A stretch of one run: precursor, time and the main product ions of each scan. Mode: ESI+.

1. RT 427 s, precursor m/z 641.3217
```
639.3857 : 31.3
516.2346 : 100.0
431.1863 : 55.2
429.1632 : 34.8
331.1677 : 24.5
303.1635 : 30.2
302.1576 : 30.7
301.1589 : 76.3
180.1029 : 37.8
155.0712 : 24.2
```

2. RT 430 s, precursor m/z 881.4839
```
881.4933 : 27.4
594.3308 : 8.7
593.3410 : 9.9
590.3153 : 23.6
589.3044 : 35.0
465.2255 : 22.5
464.2184 : 100.0
180.1003 : 10.9
155.0725 : 14.6
136.0761 : 9.7
```

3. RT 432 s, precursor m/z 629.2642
```
345.1455 : 50.6
333.1497 : 60.2
315.1418 : 31.3
297.1230 : 100.0
280.1149 : 37.4
279.1122 : 61.0
273.1264 : 33.2
253.1333 : 52.1
164.0697 : 49.4
120.0775 : 32.1
```

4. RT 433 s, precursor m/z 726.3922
```
726.3917 : 100.0
666.3654 : 63.6
601.3096 : 80.4
599.2873 : 56.4
541.2872 : 44.8
416.1963 : 53.9
344.1668 : 39.5
309.1244 : 37.0
180.1021 : 43.0
129.1013 : 31.3
```

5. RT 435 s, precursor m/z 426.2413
```
302.1609 : 22.2
301.1556 : 100.0
283.1433 : 17.3
273.1620 : 8.6
255.1505 : 7.0
242.2106 : 22.8
241.1352 : 9.2
196.2084 : 11.6
133.0991 : 7.9
105.0721 : 7.2
```

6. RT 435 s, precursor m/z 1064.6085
```
597.3586 : 11.2
596.3564 : 37.2
595.4725 : 5.8
595.3538 : 100.0
593.3181 : 4.0
470.2656 : 5.9
213.1137 : 5.6
180.1007 : 5.0
173.0820 : 6.6
155.0717 : 16.4
```

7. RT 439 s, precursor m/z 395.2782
```
395.2766 : 100.0
393.2595 : 54.0
273.1199 : 12.4
257.1116 : 11.2
168.1030 : 12.1
155.0713 : 19.9
147.1187 : 12.5
145.0649 : 11.2
131.0865 : 9.9
125.0581 : 10.3
```

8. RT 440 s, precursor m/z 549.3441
```
547.3412 : 7.0
425.2619 : 8.3
300.1817 : 34.5
299.1762 : 12.5
258.1715 : 10.6
257.1636 : 48.5
181.1047 : 13.3
180.1013 : 100.0
135.1011 : 6.5
134.0966 : 24.9
```

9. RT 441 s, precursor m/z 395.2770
```
395.2763 : 70.8
393.2623 : 100.0
375.2440 : 14.0
360.2611 : 12.4
217.1524 : 12.9
193.1201 : 13.9
175.1176 : 11.3
155.0709 : 11.6
109.1022 : 11.4
105.0724 : 14.8
```

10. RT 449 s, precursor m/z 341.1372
```
341.1364 : 21.3
331.1314 : 13.0
242.0719 : 28.3
224.0611 : 48.5
214.1645 : 12.3
206.0494 : 27.9
181.1051 : 31.7
180.1022 : 100.0
138.0944 : 11.8
120.0825 : 11.9
```

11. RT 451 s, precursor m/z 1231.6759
```
1231.6827 : 41.8
636.3187 : 33.3
635.3159 : 100.0
511.2366 : 27.0
510.2316 : 49.8
456.2221 : 19.5
367.1603 : 17.5
205.1053 : 25.5
173.0813 : 21.8
155.0705 : 59.4
```

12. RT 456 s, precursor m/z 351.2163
```
351.2162 : 100.0
349.2678 : 22.7
299.2398 : 19.0
205.1196 : 16.0
179.1447 : 30.9
155.0842 : 24.2
149.0537 : 20.0
147.1118 : 15.8
143.0872 : 18.7
107.0887 : 19.2
```

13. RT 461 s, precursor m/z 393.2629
```
393.2627 : 100.0
355.2630 : 15.9
337.2537 : 12.9
333.2318 : 13.5
253.1411 : 14.6
201.1262 : 12.3
159.1144 : 11.5
155.0695 : 14.4
133.1037 : 12.2
107.0857 : 10.9
```

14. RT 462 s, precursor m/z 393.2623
```
393.2609 : 100.0
327.2630 : 15.5
309.2626 : 16.1
252.1247 : 14.3
215.1758 : 17.1
213.1665 : 23.2
155.0718 : 17.1
147.1196 : 29.6
145.0992 : 24.3
119.0850 : 14.2
```

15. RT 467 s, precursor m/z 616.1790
```
616.1803 : 100.0
614.1702 : 7.7
558.1706 : 16.5
557.1675 : 37.0
555.1671 : 4.6
498.1499 : 5.7
359.2264 : 3.1
173.0790 : 2.9
168.1033 : 3.4
141.0535 : 3.4
```

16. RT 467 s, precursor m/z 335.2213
```
335.2187 : 13.0
251.1640 : 22.3
249.1519 : 12.1
207.1005 : 25.9
196.1061 : 27.7
195.1022 : 100.0
193.0876 : 15.3
165.0536 : 13.6
151.0396 : 19.0
149.0929 : 14.6
```

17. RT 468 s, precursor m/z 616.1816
```
616.1818 : 100.0
614.1858 : 6.5
613.3754 : 7.9
558.1673 : 14.0
557.2488 : 5.1
557.1667 : 57.2
555.1709 : 5.1
431.2427 : 4.9
323.0960 : 4.9
180.0989 : 6.6
```

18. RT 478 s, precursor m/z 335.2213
```
299.1954 : 39.7
249.1518 : 73.4
205.0889 : 71.6
193.0869 : 62.4
181.0919 : 52.8
172.1260 : 38.9
155.0869 : 43.7
124.0492 : 57.2
123.0446 : 100.0
121.1017 : 51.1
```

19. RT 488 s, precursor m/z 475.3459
```
219.1352 : 4.2
205.1228 : 6.4
187.1460 : 4.0
175.1440 : 5.6
166.0934 : 10.6
165.0917 : 100.0
161.1357 : 4.5
155.0868 : 4.0
149.0964 : 8.9
139.0513 : 13.4
```

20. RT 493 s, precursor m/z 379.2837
```
379.2832 : 100.0
377.2621 : 7.9
239.1147 : 7.0
173.0823 : 10.2
169.0984 : 7.0
163.0805 : 11.0
159.1654 : 6.5
155.0674 : 18.4
149.0946 : 6.4
148.0902 : 6.9
```

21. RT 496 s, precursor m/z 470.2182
```
441.0913 : 51.4
423.0842 : 100.0
399.3263 : 25.1
363.0610 : 45.4
351.3081 : 32.5
350.3080 : 50.0
345.0493 : 35.3
213.1676 : 24.5
159.1164 : 28.6
147.1209 : 24.9
```

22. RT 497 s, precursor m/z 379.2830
```
379.2844 : 100.0
377.2712 : 23.6
364.1911 : 12.0
313.2089 : 13.0
205.0874 : 10.5
155.0716 : 12.7
145.1000 : 9.6
133.1054 : 9.6
131.0846 : 17.0
111.0451 : 15.4
```

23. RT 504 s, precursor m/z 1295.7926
```
579.3925 : 16.0
418.3419 : 28.4
417.3393 : 100.0
400.3311 : 10.0
399.3286 : 32.4
357.2804 : 10.7
325.1146 : 29.2
273.2224 : 12.5
163.0611 : 55.5
145.0502 : 21.5
```

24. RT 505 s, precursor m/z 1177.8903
```
786.6016 : 5.0
785.6002 : 11.0
767.5865 : 2.0
376.2950 : 4.8
375.2924 : 17.0
359.2870 : 3.5
358.2853 : 27.4
357.2834 : 100.0
339.2701 : 6.8
```

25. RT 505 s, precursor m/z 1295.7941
```
579.3929 : 18.5
418.3427 : 30.8
417.3398 : 100.0
400.3322 : 12.1
399.3283 : 35.3
357.2805 : 11.5
325.1149 : 25.7
273.2224 : 16.9
163.0611 : 66.7
145.0501 : 24.5
```

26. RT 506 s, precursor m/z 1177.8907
```
786.6019 : 4.3
785.5991 : 8.4
767.5874 : 2.4
376.2945 : 4.2
375.2913 : 14.4
359.2880 : 4.9
358.2844 : 29.5
357.2818 : 100.0
340.2751 : 2.2
339.2709 : 7.0
```

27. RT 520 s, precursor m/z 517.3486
```
517.3463 : 100.0
515.3690 : 20.7
515.3397 : 34.7
337.2784 : 12.4
279.1522 : 13.6
257.1593 : 12.9
227.1270 : 13.3
177.1674 : 13.9
149.1355 : 12.8
139.0489 : 29.6
```

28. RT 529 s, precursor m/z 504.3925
```
504.3897 : 100.0
502.3583 : 42.4
501.3538 : 57.3
467.3131 : 34.1
175.1427 : 30.6
159.1215 : 26.5
159.0839 : 30.6
119.0863 : 31.8
109.0998 : 28.2
104.1079 : 61.4
```

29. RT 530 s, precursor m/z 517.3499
```
517.3499 : 100.0
515.3692 : 53.8
515.3372 : 49.2
515.2843 : 22.8
514.3378 : 12.3
295.2016 : 12.3
259.2162 : 12.3
257.1614 : 16.1
252.1096 : 13.9
116.0753 : 14.3
```

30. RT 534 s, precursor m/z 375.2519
```
375.2536 : 100.0
355.1936 : 20.8
330.1725 : 11.5
315.2317 : 36.7
284.1507 : 19.5
260.0927 : 13.0
173.0422 : 11.1
149.1362 : 21.0
149.0970 : 13.0
135.1189 : 19.6
```

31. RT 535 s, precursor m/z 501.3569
```
501.3572 : 100.0
499.3640 : 18.5
499.3538 : 20.0
498.3753 : 7.9
337.2685 : 11.9
321.2731 : 7.8
203.0621 : 8.5
169.0933 : 8.7
147.1336 : 8.5
73.0340 : 7.2
```

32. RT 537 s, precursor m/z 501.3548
```
501.3581 : 100.0
499.3760 : 20.0
499.3387 : 18.6
498.3625 : 17.2
358.7048 : 8.6
337.2676 : 15.3
329.2048 : 8.9
293.2085 : 8.8
157.0854 : 9.0
145.1020 : 9.0
```

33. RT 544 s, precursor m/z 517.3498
```
517.3481 : 100.0
515.3652 : 26.2
515.3213 : 40.5
497.3170 : 22.8
479.3104 : 20.0
437.0150 : 18.2
381.1952 : 20.2
295.1813 : 16.8
131.0838 : 22.3
45.0185 : 17.9
```

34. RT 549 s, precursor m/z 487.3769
```
487.3770 : 100.0
485.3256 : 3.8
256.1306 : 4.1
247.1694 : 5.0
235.1505 : 4.3
232.1707 : 3.2
213.1609 : 3.7
183.1138 : 3.7
161.1261 : 4.4
105.0657 : 4.6
```

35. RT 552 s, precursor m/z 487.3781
```
487.3760 : 100.0
254.9815 : 2.9
245.1561 : 2.5
243.1674 : 3.1
177.0498 : 2.4
175.1465 : 2.4
155.0863 : 1.9
149.0913 : 2.0
131.0842 : 2.1
109.0998 : 2.2
```

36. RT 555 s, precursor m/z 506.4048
```
506.4023 : 100.0
504.3175 : 16.6
503.3268 : 21.8
192.0491 : 38.3
151.0775 : 14.1
135.1156 : 15.4
133.1008 : 24.2
132.0996 : 17.9
105.0717 : 16.7
104.1077 : 48.6
```

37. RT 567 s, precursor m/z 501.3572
```
501.3578 : 100.0
499.3738 : 22.4
387.2173 : 7.6
349.0741 : 6.6
337.2709 : 7.4
323.1148 : 6.6
321.0839 : 6.8
319.0749 : 6.3
264.9637 : 6.0
169.1034 : 8.7
```

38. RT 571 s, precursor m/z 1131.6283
```
688.3494 : 21.8
687.3411 : 54.8
670.3359 : 47.7
669.3290 : 100.0
590.2723 : 36.0
589.2706 : 87.1
572.2640 : 32.2
571.2601 : 42.9
173.0818 : 20.3
155.0708 : 23.5
```

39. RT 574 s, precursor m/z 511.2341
```
511.2330 : 100.0
509.3198 : 7.7
496.3111 : 5.6
489.2599 : 6.6
452.2190 : 13.2
393.1982 : 5.1
269.0170 : 6.9
255.9908 : 5.4
203.1020 : 5.4
199.1161 : 5.2
```

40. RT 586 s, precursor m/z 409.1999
```
409.1983 : 100.0
407.2990 : 8.5
379.1597 : 7.7
369.2068 : 9.9
351.1697 : 16.3
289.1483 : 8.1
199.1458 : 9.8
159.1132 : 13.0
135.1161 : 11.2
119.0863 : 10.5
```

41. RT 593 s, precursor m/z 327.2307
```
327.2300 : 100.0
309.1638 : 7.8
301.1877 : 9.4
195.0851 : 10.2
189.1191 : 7.7
187.1491 : 7.3
145.1031 : 8.9
143.0862 : 11.6
139.0167 : 14.0
95.0859 : 12.0
```

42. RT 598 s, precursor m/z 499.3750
```
499.3711 : 100.0
497.3566 : 38.9
497.3106 : 16.1
496.3499 : 19.4
297.1412 : 14.9
275.1581 : 17.8
255.0957 : 13.8
239.1312 : 30.1
155.0170 : 13.0
119.0842 : 14.9
```

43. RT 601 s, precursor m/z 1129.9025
```
361.3011 : 3.3
360.2995 : 23.8
359.2976 : 100.0
342.2885 : 3.6
341.2850 : 13.5
323.2743 : 4.8
263.2010 : 3.1
249.1848 : 2.9
209.1538 : 3.1
195.1380 : 3.3
```

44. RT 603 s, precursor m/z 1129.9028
```
361.3018 : 2.6
360.2991 : 18.8
359.2970 : 100.0
342.2884 : 2.8
341.2856 : 11.5
323.2744 : 4.3
195.1379 : 3.1
177.1634 : 2.6
169.1220 : 2.5
149.1323 : 2.7
```

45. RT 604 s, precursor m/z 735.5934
```
421.2199 : 15.9
389.2190 : 19.9
388.2170 : 18.6
387.2115 : 41.1
376.2560 : 27.2
375.2502 : 100.0
373.1949 : 18.2
360.2988 : 18.8
359.2986 : 18.3
135.0775 : 20.1
```

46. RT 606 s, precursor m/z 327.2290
```
327.2295 : 100.0
283.1183 : 13.6
274.1862 : 10.0
266.2009 : 10.4
243.1484 : 9.9
217.0676 : 9.9
168.0812 : 9.7
147.1202 : 14.0
105.0698 : 14.4
93.0739 : 13.6
```

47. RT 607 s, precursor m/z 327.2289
```
327.2335 : 100.0
325.2211 : 14.7
271.1600 : 12.4
235.1655 : 13.3
149.1364 : 18.6
123.1132 : 12.4
121.1040 : 12.9
109.1005 : 20.0
104.9049 : 12.2
93.0720 : 17.1
```

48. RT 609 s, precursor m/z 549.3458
```
423.2429 : 3.9
291.2281 : 3.7
260.0429 : 4.1
259.1666 : 5.6
258.1684 : 25.6
257.1646 : 100.0
253.1343 : 3.9
229.1636 : 5.8
227.1215 : 3.7
180.1036 : 14.9
```

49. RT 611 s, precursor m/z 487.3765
```
487.3771 : 100.0
485.3699 : 9.6
485.3271 : 9.0
353.2186 : 8.6
337.2600 : 7.5
317.2654 : 8.4
272.1230 : 11.4
235.1805 : 7.9
197.1398 : 9.5
145.0552 : 8.7
```

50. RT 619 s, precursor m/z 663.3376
```
663.3362 : 100.0
661.3648 : 9.0
387.2112 : 17.2
369.2229 : 8.7
365.1386 : 7.7
351.2506 : 13.9
351.2097 : 7.8
335.2202 : 7.4
332.2271 : 11.7
180.0996 : 10.6
```

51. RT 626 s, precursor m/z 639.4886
```
639.4872 : 33.7
375.2404 : 47.6
358.2349 : 17.8
357.2305 : 100.0
343.2257 : 18.5
340.2252 : 28.0
339.2224 : 99.9
337.2681 : 23.5
327.2327 : 18.1
321.2109 : 48.7
```

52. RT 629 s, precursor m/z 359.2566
```
359.2551 : 100.0
339.3073 : 14.4
339.2119 : 18.3
315.2025 : 15.5
313.1524 : 15.5
259.1104 : 15.1
251.1271 : 15.5
241.1068 : 19.4
133.0997 : 14.0
109.1044 : 20.4
```

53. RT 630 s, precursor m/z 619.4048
```
619.4039 : 100.0
561.4058 : 16.8
558.0248 : 16.0
540.0089 : 17.2
455.9883 : 9.2
327.2328 : 12.2
323.2558 : 15.5
321.2385 : 11.7
319.2233 : 15.3
301.1519 : 16.3
```

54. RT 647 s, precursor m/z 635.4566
```
635.4537 : 20.8
373.2289 : 53.3
356.2184 : 30.5
355.2139 : 100.0
337.2031 : 24.5
328.2325 : 15.6
327.2271 : 32.9
322.2394 : 12.9
321.2378 : 65.4
155.0663 : 12.1
```

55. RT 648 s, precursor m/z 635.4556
```
635.4634 : 18.9
633.4331 : 11.5
373.2272 : 44.3
357.2165 : 14.7
355.2141 : 100.0
337.2067 : 20.3
328.2361 : 21.1
321.2390 : 37.7
157.1021 : 10.7
151.1094 : 10.4
```

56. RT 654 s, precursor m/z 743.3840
```
743.3804 : 100.0
741.4208 : 15.6
712.4546 : 18.8
405.2690 : 14.9
405.2561 : 22.1
361.2646 : 21.0
357.1563 : 20.4
343.1379 : 20.0
325.1234 : 19.2
321.2784 : 15.9
```

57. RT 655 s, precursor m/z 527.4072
```
377.2361 : 17.6
359.2607 : 7.7
358.7652 : 32.1
358.2643 : 61.5
335.2174 : 6.8
207.1326 : 6.2
198.1276 : 100.0
190.1244 : 11.9
189.1227 : 32.0
98.9765 : 14.6
```

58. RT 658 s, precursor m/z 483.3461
```
483.3454 : 100.0
481.3633 : 29.6
320.2591 : 15.6
319.2626 : 24.1
296.1350 : 14.2
288.1882 : 14.7
233.9997 : 15.1
233.1885 : 20.5
215.1888 : 13.8
149.0956 : 16.5
```

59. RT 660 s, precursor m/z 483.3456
```
483.3437 : 100.0
481.3563 : 24.6
464.4262 : 11.6
357.2745 : 14.7
349.2188 : 10.8
321.2798 : 18.3
320.2610 : 15.5
319.2648 : 52.0
206.1560 : 13.8
181.1680 : 11.1
```

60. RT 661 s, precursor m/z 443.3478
```
441.2994 : 14.9
357.2982 : 14.1
203.1815 : 13.8
177.1645 : 17.5
165.0913 : 100.0
149.0948 : 16.4
147.1141 : 15.7
137.0947 : 18.4
95.0828 : 17.5
93.0720 : 13.5
```

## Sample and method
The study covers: Homo sapiens, Rattus norvegicus
Acquired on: maXis
Preparation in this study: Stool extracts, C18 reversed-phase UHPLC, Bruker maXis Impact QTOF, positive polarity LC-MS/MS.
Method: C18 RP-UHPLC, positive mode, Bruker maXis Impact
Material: stool
Study: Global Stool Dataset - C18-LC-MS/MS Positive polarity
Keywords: Stool
Accession: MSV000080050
